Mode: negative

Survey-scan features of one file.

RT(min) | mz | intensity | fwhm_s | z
9.97 | 206.979 | 2.8e1 | 11 | -
9.97 | 118.931 | 1.5e1 | 5 | -
9.97 | 134.989 | 1.1e1 | 4 | -
9.97 | 127.874 | 6.1e0 | 5 | -
9.98 | 144.925 | 3.5e1 | 8 | -
9.98 | 173.876 | 2.3e1 | 25 | -
9.98 | 103.925 | 1.7e1 | 6 | -
9.98 | 486.282 | 7.1e0 | 3 | -
10.00 | 117.932 | 3.8e1 | 41 | -
10.00 | 287.789 | 6.1e0 | 3 | -
10.00 | 125.933 | 3.9e1 | 37 | -
10.00 | 485.280 | 3.4e1 | 15 | -
10.00 | 162.985 | 1.6e1 | 21 | -
10.01 | 114.940 | 1.6e1 | 11 | -
10.02 | 172.876 | 1.3e1 | 4 | -
10.02 | 118.937 | 1.2e1 | 3 | -
10.02 | 190.930 | 1.2e1 | 11 | -
10.03 | 137.011 | 3.5e1 | 8 | -
10.03 | 134.992 | 1.2e1 | 3 | -
10.03 | 135.902 | 1.2e1 | 3 | -
10.04 | 585.192 | 6.1e0 | 4 | -
10.05 | 145.935 | 2.2e1 | 8 | -
10.05 | 134.899 | 1.9e1 | 6 | -
10.05 | 187.855 | 1.2e1 | 4 | -
10.05 | 101.943 | 1.4e1 | 4 | -
10.05 | 103.918 | 1.3e1 | 4 | -
10.05 | 126.933 | 6.1e0 | 4 | -
10.06 | 721.359 | 4.7e1 | 5 | -
10.07 | 722.379 | 1.8e1 | 5 | -
10.07 | 532.297 | 1.0e1 | 4 | -
10.08 | 265.816 | 5.3e0 | 4 | -
10.09 | 183.021 | 1.8e1 | 6 | -
10.09 | 101.922 | 5.1e0 | 4 | -
10.10 | 206.974 | 3.1e1 | 13 | -
10.11 | 125.931 | 3.2e1 | 11 | -
10.11 | 775.286 | 1.1e1 | 7 | -
10.11 | 143.985 | 5.8e0 | 4 | -
10.12 | 134.992 | 1.3e1 | 9 | -
10.12 | 458.165 | 6.1e0 | 5 | -
10.13 | 721.371 | 3.9e1 | 14 | -
10.14 | 114.939 | 2.2e1 | 7 | -
10.14 | 172.873 | 1.7e1 | 4 | -
10.15 | 112.988 | 1.1e1 | 12 | -
10.16 | 774.302 | 1.4e1 | 2 | -
10.16 | 126.936 | 7.7e0 | 7 | -
10.16 | 128.933 | 7.1e0 | 7 | -
10.16 | 144.928 | 3.8e1 | 11 | -
10.16 | 137.014 | 2.8e1 | 8 | -
10.16 | 173.877 | 2.0e1 | 6 | -
10.17 | 146.937 | 2.3e1 | 9 | -
10.18 | 102.952 | 3.7e1 | 19 | -
10.18 | 217.861 | 1.4e1 | 9 | -
10.19 | 249.187 | 1.7e1 | 3 | -
10.21 | 532.293 | 1.5e1 | 6 | -
10.21 | 162.988 | 1.6e1 | 4 | -
10.22 | 127.934 | 1.3e1 | 3 | -
10.22 | 216.851 | 6.1e0 | 3 | -
10.22 | 104.937 | 5.1e0 | 8 | -
10.23 | 137.009 | 3.5e1 | 8 | -
10.23 | 145.932 | 2.5e1 | 12 | -
10.23 | 178.979 | 1.4e1 | 3 | -
10.23 | 172.870 | 1.2e1 | 3 | -
10.24 | 531.284 | 2.8e1 | 9 | -
10.24 | 114.942 | 2.1e1 | 4 | -
10.24 | 127.877 | 6.1e0 | 4 | -
10.25 | 675.368 | 4.8e1 | 15 | -
10.25 | 113.929 | 8.1e0 | 13 | -
10.25 | 774.264 | 7.1e0 | 5 | -
10.27 | 199.854 | 1.5e1 | 11 | -
10.27 | 200.861 | 9.0e0 | 6 | -
10.28 | 173.936 | 9.1e0 | 3 | -
10.29 | 459.216 | 7.1e0 | 3 | -
10.30 | 144.924 | 4.4e1 | 11 | -
10.30 | 721.361 | 3.8e1 | 3 | -
10.30 | 187.976 | 1.0e1 | 5 | -
10.31 | 126.936 | 1.3e1 | 6 | -
10.31 | 486.286 | 1.0e1 | 5 | -
10.33 | 206.975 | 2.5e1 | 13 | -
10.33 | 114.938 | 1.8e1 | 5 | -
10.33 | 198.869 | 5.1e0 | 4 | -
10.34 | 774.280 | 7.1e0 | 4 | -
10.34 | 176.860 | 6.1e0 | 6 | -
10.35 | 183.017 | 1.4e1 | 7 | -
10.35 | 649.333 | 6.1e0 | 3 | -
10.36 | 136.901 | 8.1e0 | 3 | -
10.36 | 173.931 | 7.1e0 | 6 | -
10.37 | 146.941 | 2.2e1 | 4 | -
10.37 | 187.856 | 1.2e1 | 5 | -
10.37 | 262.872 | 1.0e1 | 5 | -
10.37 | 125.876 | 9.1e0 | 7 | -
10.38 | 104.933 | 6.1e0 | 3 | -
10.38 | 126.940 | 1.0e1 | 7 | -
10.38 | 190.925 | 8.1e0 | 3 | -
10.41 | 137.011 | 4.0e1 | 22 | -
10.41 | 127.934 | 1.3e1 | 10 | -
10.41 | 123.901 | 5.1e0 | 9 | -
10.43 | 118.936 | 1.4e1 | 3 | -
10.46 | 102.950 | 3.6e1 | 53 | -
10.46 | 136.890 | 9.1e0 | 3 | -
10.46 | 187.990 | 5.7e0 | 5 | -
